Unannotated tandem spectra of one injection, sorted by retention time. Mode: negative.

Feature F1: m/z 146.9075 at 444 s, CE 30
strong (>30%): 61.9873
medium (5-30%): 57.9746 146.9075

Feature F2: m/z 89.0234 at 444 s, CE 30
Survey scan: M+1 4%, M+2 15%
strong (>30%): 89.0233
weak (<5%): 62.0024 71.0128 87.0077 87.1154

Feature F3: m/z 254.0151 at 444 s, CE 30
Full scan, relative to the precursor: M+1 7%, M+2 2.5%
strong (>30%): 61.9872

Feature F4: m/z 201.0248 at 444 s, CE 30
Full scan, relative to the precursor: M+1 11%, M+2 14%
strong (>30%): 59.0127
medium (5-30%): 157.0349 201.0250

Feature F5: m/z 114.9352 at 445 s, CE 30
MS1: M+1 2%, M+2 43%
strong (>30%): 114.9353
weak (<5%): 114.8556 114.9119 115.0174 115.0289 115.0389

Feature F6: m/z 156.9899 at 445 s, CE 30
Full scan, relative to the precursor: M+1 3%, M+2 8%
strong (>30%): 59.0128
weak (<5%): 58.9834 112.9215

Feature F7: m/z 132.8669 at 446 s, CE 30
strong (>30%): 132.8669
weak (<5%): 132.9284 133.0497

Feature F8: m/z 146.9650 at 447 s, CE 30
strong (>30%): 61.9872
medium (5-30%): 57.9746
weak (<5%): 61.9555

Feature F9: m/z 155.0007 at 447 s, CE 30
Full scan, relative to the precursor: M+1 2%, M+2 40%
strong (>30%): 59.0127

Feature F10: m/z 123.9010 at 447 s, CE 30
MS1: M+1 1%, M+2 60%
strong (>30%): 123.9011

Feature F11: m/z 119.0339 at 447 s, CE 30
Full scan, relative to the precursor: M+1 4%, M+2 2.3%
strong (>30%): 61.9872 79.9563 94.0288
medium (5-30%): 61.9350 82.1097

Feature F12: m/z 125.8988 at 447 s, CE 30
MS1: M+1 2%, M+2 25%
strong (>30%): 125.8989
weak (<5%): 125.9939

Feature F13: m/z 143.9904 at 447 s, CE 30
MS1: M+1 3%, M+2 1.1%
strong (>30%): 61.9872 74.0237
medium (5-30%): 100.0756 125.9903

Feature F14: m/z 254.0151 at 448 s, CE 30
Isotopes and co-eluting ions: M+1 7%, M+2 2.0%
strong (>30%): 61.9873

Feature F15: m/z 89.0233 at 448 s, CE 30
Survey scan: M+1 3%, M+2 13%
strong (>30%): 89.0234
weak (<5%): 62.0025 71.0128 87.0077

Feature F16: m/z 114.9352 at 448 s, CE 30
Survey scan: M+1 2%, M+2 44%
strong (>30%): 114.9353
weak (<5%): 114.8555 115.0292

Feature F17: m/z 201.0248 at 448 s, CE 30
strong (>30%): 59.0127
medium (5-30%): 157.0349 201.0250

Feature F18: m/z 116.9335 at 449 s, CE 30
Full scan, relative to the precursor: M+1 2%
strong (>30%): 116.9334
weak (<5%): 71.0490 99.9248

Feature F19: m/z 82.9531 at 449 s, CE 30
strong (>30%): 82.9531
weak (<5%): 66.9581

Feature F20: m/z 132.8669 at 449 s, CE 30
strong (>30%): 132.8669
weak (<5%): 132.9285

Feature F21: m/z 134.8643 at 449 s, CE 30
strong (>30%): 134.8646
weak (<5%): 134.8936 135.0302 135.0441

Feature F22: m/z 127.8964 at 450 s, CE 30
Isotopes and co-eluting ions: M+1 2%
strong (>30%): 127.8963
medium (5-30%): 128.0342

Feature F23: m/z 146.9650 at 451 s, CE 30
strong (>30%): 61.9873
medium (5-30%): 57.9746
weak (<5%): 61.9558 71.9144 75.0089 146.9653

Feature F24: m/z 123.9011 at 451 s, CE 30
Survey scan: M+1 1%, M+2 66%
strong (>30%): 123.9011

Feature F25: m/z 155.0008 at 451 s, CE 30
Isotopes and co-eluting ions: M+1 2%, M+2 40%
strong (>30%): 59.0127
weak (<5%): 57.9745

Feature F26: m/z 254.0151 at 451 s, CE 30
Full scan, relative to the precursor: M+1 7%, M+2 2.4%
strong (>30%): 61.9872

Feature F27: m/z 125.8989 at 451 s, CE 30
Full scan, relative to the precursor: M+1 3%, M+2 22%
strong (>30%): 125.8991
weak (<5%): 125.9247

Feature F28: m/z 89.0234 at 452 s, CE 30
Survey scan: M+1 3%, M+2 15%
strong (>30%): 89.0234
weak (<5%): 62.0025 63.0763 69.9652 71.0127 72.9192 87.0078

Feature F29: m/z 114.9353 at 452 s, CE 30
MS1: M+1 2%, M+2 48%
strong (>30%): 114.9354
weak (<5%): 114.8557 115.0123 115.0176 115.0292

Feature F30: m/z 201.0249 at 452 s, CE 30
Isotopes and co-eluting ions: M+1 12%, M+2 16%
strong (>30%): 59.0127 201.0250
medium (5-30%): 157.0349

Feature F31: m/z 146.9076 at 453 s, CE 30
strong (>30%): 61.9872
medium (5-30%): 57.9745 146.9074

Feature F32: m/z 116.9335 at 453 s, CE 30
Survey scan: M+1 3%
strong (>30%): 116.9334
weak (<5%): 90.0168 99.9247

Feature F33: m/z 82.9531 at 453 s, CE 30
strong (>30%): 82.9531
weak (<5%): 66.9581

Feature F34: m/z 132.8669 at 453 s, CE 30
strong (>30%): 132.8669
weak (<5%): 132.7664 132.9284 132.9640

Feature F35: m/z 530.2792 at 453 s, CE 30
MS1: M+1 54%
strong (>30%): 305.2482 530.2794
weak (<5%): 51.9243 58.9761 64.0351 136.8478 138.9903 164.8122 256.9330 327.1111 367.7945 510.0307

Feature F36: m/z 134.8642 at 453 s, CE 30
strong (>30%): 134.8647
weak (<5%): 134.9634 135.0303 135.0441

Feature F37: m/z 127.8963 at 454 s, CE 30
strong (>30%): 127.8964
medium (5-30%): 128.0344
weak (<5%): 127.8029 127.9878

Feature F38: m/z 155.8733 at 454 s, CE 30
strong (>30%): 57.9746 155.8733
medium (5-30%): 59.0127 60.0160
weak (<5%): 57.9460 112.9214

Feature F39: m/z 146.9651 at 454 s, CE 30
strong (>30%): 61.9873
medium (5-30%): 57.9746
weak (<5%): 61.9554 62.0183

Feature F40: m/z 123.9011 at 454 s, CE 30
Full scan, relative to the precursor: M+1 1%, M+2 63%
strong (>30%): 123.9011
weak (<5%): 123.8119 123.9875 123.9933

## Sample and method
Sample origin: Mus musculus
Instrument: Thermo Q Exactive HF-X Orbitrap
Study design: Liver-specific Pptc7 knockout (AAV8-Cre in Pptc7-flox mice) was compared with control vector mice under fed or 18 h fasting conditions. The study profiles liver metabolites to explore metabolic changes from Pptc7 loss. All knockout samples are fasted and all wild-type samples are fed.
Preparation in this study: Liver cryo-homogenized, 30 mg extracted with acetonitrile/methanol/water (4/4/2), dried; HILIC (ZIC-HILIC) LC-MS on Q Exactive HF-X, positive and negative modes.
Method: HILIC negative mode
Material: Liver
Extract: acetonitrile/methanol/water 4/4/2
Treatment: fed (control)
Genotype: wild type
Study: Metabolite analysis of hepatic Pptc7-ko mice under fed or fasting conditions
